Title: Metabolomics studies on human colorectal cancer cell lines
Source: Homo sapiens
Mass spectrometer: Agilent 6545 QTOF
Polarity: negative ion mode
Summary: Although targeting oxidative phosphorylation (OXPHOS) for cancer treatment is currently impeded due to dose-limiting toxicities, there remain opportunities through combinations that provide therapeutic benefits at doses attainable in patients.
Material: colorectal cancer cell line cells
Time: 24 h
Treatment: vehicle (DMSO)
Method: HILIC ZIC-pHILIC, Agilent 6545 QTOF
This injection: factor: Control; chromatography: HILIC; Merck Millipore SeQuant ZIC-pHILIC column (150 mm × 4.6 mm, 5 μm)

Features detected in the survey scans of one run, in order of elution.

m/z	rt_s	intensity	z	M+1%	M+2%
432.884	1726	8.3e3	-	-	-
257.942	1726	6.9e3	-	-	-
594.774	1726	6.3e3	1	56	-
491.855	1726	6.2e3	-	-	-
318.906	1726	6.2e3	-	-	-
516.853	1726	6.0e3	-	-	-
587.851	1726	5.8e3	-	-	-
260.919	1726	5.7e3	-	-	-
569.838	1726	5.6e3	-	-	-
537.807	1726	5.2e3	-	-	-
339.919	1726	4.7e3	-	-	-
613.838	1726	4.6e3	-	-	-
259.940	1726	4.4e3	-	-	-
400.862	1726	4.4e3	-	-	-
612.784	1726	4.3e3	-	-	-
509.869	1726	4.3e3	-	-	-
491.799	1726	4.1e3	-	-	-
900.755	1726	4.1e3	-	-	-
276.931	1726	4.0e3	-	-	-
594.827	1726	4.0e3	-	-	-
275.880	1726	3.8e3	-	-	-
492.798	1726	3.8e3	-	-	-
344.062	1726	3.2e3	-	-	-
344.999	1726	3.0e3	-	-	-
810.843	1726	2.7e3	-	-	-
418.871	1726	2.6e3	-	-	-
560.805	1727	1.1e4	1	41	31
760.766	1727	1.1e4	1	54	-
614.837	1727	9.5e3	1	47	41
655.795	1727	9.5e3	-	-	-
882.750	1727	9.2e3	1	67	46
77.970	1727	9.0e3	-	-	-
681.791	1727	9.0e3	-	-	-
856.754	1727	8.8e3	1	56	46
718.809	1727	8.6e3	1	52	42
259.921	1727	8.4e3	-	-	-
726.795	1727	8.3e3	1	54	-
796.788	1727	8.2e3	1	52	-
379.908	1727	7.3e3	-	-	-
214.914	1727	7.2e3	-	-	-
197.957	1727	7.2e3	-	-	-
881.751	1727	7.1e3	-	-	-
770.795	1727	6.9e3	1	64	55
78.968	1727	6.7e3	-	-	-
744.801	1727	6.6e3	1	55	-
380.928	1727	6.5e3	-	-	-
637.786	1727	6.4e3	-	-	-
734.773	1727	6.4e3	1	60	-
604.811	1727	6.3e3	1	53	-
691.819	1727	5.8e3	-	-	-
640.777	1727	5.7e3	-	-	-
855.757	1727	5.6e3	-	-	-
603.815	1727	5.5e3	-	-	-
698.803	1727	5.3e3	-	-	-
830.763	1727	5.2e3	1	62	-
665.827	1727	5.2e3	-	-	-
759.769	1727	5.1e3	-	-	-
874.763	1727	5.1e3	1	66	-
559.807	1727	5.1e3	-	-	-
960.726	1727	5.0e3	1	71	-
751.787	1727	4.9e3	-	-	-
838.747	1727	4.9e3	-	-	-
630.799	1727	4.5e3	-	-	-
78.978	1727	4.4e3	-	-	-
77.981	1727	4.2e3	-	-	-
848.769	1727	4.2e3	-	-	-
516.797	1727	4.2e3	-	-	-
908.745	1727	4.1e3	-	-	-
664.783	1727	4.1e3	-	-	-
795.788	1727	4.0e3	-	-	-
822.778	1727	3.9e3	-	-	-
769.797	1727	3.8e3	-	-	-
498.844	1727	3.8e3	-	-	-
620.827	1727	3.8e3	-	-	-
576.821	1727	3.8e3	-	-	-
582.812	1727	3.5e3	-	-	-
197.975	1727	3.4e3	-	-	-
934.731	1727	3.2e3	-	-	-
829.767	1727	3.2e3	-	-	-
276.881	1727	3.1e3	-	-	-
873.765	1727	3.0e3	-	-	-
362.895	1727	2.8e3	-	-	-
776.781	1727	2.8e3	-	-	-
802.776	1727	2.5e3	-	-	-
88.988	1727	2.3e3	-	-	-
804.773	1727	1.1e4	1	57	40
490.803	1727	9.8e3	-	-	-
233.942	1727	9.4e3	-	-	-
803.775	1727	7.3e3	-	-	-
543.847	1727	7.1e3	-	-	-
311.921	1727	6.3e3	-	-	-
544.868	1727	6.1e3	-	-	-
725.798	1727	4.8e3	-	-	-
210.900	1727	4.6e3	-	-	-
214.931	1727	4.2e3	-	-	-
483.881	1727	3.9e3	-	-	-
647.819	1727	3.8e3	-	-	-
786.762	1727	3.3e3	-	-	-
302.947	1727	3.2e3	-	-	-
907.747	1727	3.0e3	-	-	-
